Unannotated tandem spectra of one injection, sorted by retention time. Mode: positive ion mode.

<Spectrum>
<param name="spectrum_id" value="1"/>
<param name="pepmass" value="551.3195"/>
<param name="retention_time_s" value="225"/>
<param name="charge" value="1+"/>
<x>89.060 107.086 123.080 125.096 165.090 251.127 335.147 335.184 351.177 409.219 435.238 493.277 533.307 551.323</x>
<intensity>12 10 9 10 10 9 13 11 10 10 18 10 10 100</intensity>
</Spectrum>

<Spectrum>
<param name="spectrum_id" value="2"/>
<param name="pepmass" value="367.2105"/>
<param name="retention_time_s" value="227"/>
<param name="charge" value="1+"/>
<x>71.049 81.070 93.070 95.049 95.086 99.044 101.060 107.086 111.080 119.086 121.101 123.081 349.198 367.209</x>
<intensity>10 10 12 8 11 13 8 10 8 8 8 13 11 100</intensity>
</Spectrum>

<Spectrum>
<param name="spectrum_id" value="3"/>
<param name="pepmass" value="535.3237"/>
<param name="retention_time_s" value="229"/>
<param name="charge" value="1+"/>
<x>59.050 71.049 89.060 97.065 125.096 133.086 137.060 163.112 309.168 319.152 335.183 379.211 419.204 535.320</x>
<intensity>6 6 12 7 8 7 10 6 6 6 8 11 9 100</intensity>
</Spectrum>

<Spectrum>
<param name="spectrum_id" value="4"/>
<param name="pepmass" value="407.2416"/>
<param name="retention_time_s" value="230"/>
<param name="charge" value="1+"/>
<x>71.050 93.070 99.044 107.086 109.065 109.101 123.080 125.096 127.112 135.080 153.091 191.105 291.156 407.241</x>
<intensity>9 8 12 9 9 7 9 10 11 8 10 8 10 100</intensity>
</Spectrum>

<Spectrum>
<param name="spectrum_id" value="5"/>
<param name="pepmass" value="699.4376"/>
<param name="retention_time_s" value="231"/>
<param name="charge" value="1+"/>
<x>79.054 81.034 83.049 89.060 93.070 95.049 229.075 247.086 269.107 287.117 333.174 351.185 369.195 387.206</x>
<intensity>4 7 4 3 3 3 13 5 11 3 7 11 100 25</intensity>
</Spectrum>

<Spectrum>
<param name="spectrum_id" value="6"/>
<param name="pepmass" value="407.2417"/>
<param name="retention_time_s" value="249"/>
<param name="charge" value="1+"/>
<x>71.050 93.070 95.086 107.086 109.065 123.081 125.096 127.112 135.081 153.091 155.107 161.096 165.127 407.244</x>
<intensity>11 17 20 16 15 17 16 20 22 14 14 13 13 100</intensity>
</Spectrum>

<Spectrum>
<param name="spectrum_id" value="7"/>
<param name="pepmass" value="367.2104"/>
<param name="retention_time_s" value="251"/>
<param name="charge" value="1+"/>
<x>57.034 81.070 93.070 95.086 99.044 107.085 119.086 121.101 123.081 125.096 163.112 275.201 349.200 367.210</x>
<intensity>11 8 8 11 10 9 7 7 6 10 6 8 7 100</intensity>
</Spectrum>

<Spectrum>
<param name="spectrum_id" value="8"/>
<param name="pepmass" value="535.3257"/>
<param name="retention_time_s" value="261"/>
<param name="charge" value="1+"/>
<x>59.050 81.070 95.049 99.044 107.086 125.096 149.096 249.146 251.126 309.168 319.153 335.183 393.227 535.330</x>
<intensity>15 13 14 12 19 18 12 12 13 14 16 17 22 100</intensity>
</Spectrum>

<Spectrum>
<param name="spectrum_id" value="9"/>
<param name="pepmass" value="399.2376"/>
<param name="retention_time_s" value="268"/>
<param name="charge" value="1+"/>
<x>55.055 67.055 81.070 83.086 95.086 97.101 107.086 109.101 123.081 125.096 173.118 189.112 227.128 399.242</x>
<intensity>18 62 26 40 31 71 21 100 31 73 24 59 30 59</intensity>
</Spectrum>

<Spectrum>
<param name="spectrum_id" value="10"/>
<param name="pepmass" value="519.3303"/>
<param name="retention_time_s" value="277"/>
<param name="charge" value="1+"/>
<x>69.070 81.070 93.070 99.044 107.086 109.065 119.086 121.101 125.096 127.112 147.117 155.107 163.112 519.327</x>
<intensity>11 13 13 11 18 15 11 13 24 18 11 13 17 100</intensity>
</Spectrum>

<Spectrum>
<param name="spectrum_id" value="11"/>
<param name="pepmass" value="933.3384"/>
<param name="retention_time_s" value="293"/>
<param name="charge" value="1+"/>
<x>105.033 149.060 197.012 215.023 223.029 267.054 285.066 327.054 345.066 347.012 371.080 451.037 469.049 619.225</x>
<intensity>10 45 40 17 6 37 10 20 8 6 36 44 37 100</intensity>
</Spectrum>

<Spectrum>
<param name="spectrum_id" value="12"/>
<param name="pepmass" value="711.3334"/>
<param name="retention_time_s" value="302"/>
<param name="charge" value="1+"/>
<x>83.086 107.086 125.096 129.070 143.085 157.101 161.036 189.112 221.073 227.127 239.083 295.146 313.156 351.209</x>
<intensity>3 3 5 3 3 100 2 3 3 3 41 23 2 18</intensity>
</Spectrum>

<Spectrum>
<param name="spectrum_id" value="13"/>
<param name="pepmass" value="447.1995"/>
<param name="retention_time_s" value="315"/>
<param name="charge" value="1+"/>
<x>59.050 81.070 93.070 95.086 107.085 121.101 133.101 365.144 383.154 401.167 419.178 424.188 437.190 442.192</x>
<intensity>3 3 4 6 3 4 4 9 8 66 100 3 13 5</intensity>
</Spectrum>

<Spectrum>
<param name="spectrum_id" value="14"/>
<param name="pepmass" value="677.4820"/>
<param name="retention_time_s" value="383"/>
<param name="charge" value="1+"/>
<x>59.050 84.931 89.060 105.033 123.118 133.086 149.059 163.075 184.073 192.991 677.483</x>
<intensity>8 4 14 17 4 5 5 10 14 4 100</intensity>
</Spectrum>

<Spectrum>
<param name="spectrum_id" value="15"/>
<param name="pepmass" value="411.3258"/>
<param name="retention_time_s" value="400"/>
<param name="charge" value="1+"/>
<x>81.070 95.086 107.086 109.101 119.086 121.101 133.101 135.117 147.117 159.117 161.133 201.164 324.282 411.321</x>
<intensity>30 51 39 49 33 68 45 39 28 32 32 42 28 100</intensity>
</Spectrum>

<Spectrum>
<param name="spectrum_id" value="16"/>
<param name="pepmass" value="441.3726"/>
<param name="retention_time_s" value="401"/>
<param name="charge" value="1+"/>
<x>69.070 81.070 95.086 107.085 109.101 119.086 121.101 123.117 133.101 137.132 161.133 231.210 405.352 423.369</x>
<intensity>34 42 100 41 88 34 59 51 30 33 32 29 38 46</intensity>
</Spectrum>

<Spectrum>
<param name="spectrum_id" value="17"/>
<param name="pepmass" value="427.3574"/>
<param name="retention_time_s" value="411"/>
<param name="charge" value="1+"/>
<x>57.070 69.070 71.086 81.070 93.070 95.049 95.086 109.101 111.080 135.117 173.096 191.107 409.348 427.360</x>
<intensity>15 24 16 26 15 36 31 19 22 15 16 19 34 100</intensity>
</Spectrum>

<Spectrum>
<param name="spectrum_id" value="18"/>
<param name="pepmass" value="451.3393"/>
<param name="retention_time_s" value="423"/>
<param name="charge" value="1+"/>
<x>69.084 81.070 95.086 107.085 137.132 407.396 451.339</x>
<intensity>5 11 8 10 7 6 100</intensity>
</Spectrum>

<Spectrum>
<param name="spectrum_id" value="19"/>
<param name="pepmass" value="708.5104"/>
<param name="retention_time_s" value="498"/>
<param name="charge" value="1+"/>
<x>57.034 57.071 59.050 262.917 327.079 383.142 439.203 495.267 518.672 551.328 607.393 663.449</x>
<intensity>4 12 8 4 13 34 48 100 4 35 32 11</intensity>
</Spectrum>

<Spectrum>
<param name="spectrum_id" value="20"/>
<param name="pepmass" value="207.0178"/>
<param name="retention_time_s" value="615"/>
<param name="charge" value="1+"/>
<x>115.964 116.972 133.975 156.991 165.991 184.002</x>
<intensity>100 5 41 6 8 15</intensity>
</Spectrum>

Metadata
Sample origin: Homo sapiens
MS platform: Q Exactive
Study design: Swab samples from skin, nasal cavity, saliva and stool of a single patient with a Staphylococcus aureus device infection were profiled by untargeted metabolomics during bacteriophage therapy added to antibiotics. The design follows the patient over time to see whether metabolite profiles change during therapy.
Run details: time: day 13; treatment: bacteriophage therapy with antibiotics; clinical group: Staphylococcus aureus device infection; extract: methanol-water (4:1); material: saliva swab; method: C18 reverse phase, positive ESI, Q Exactive
Dataset: Bacteriophage
Repository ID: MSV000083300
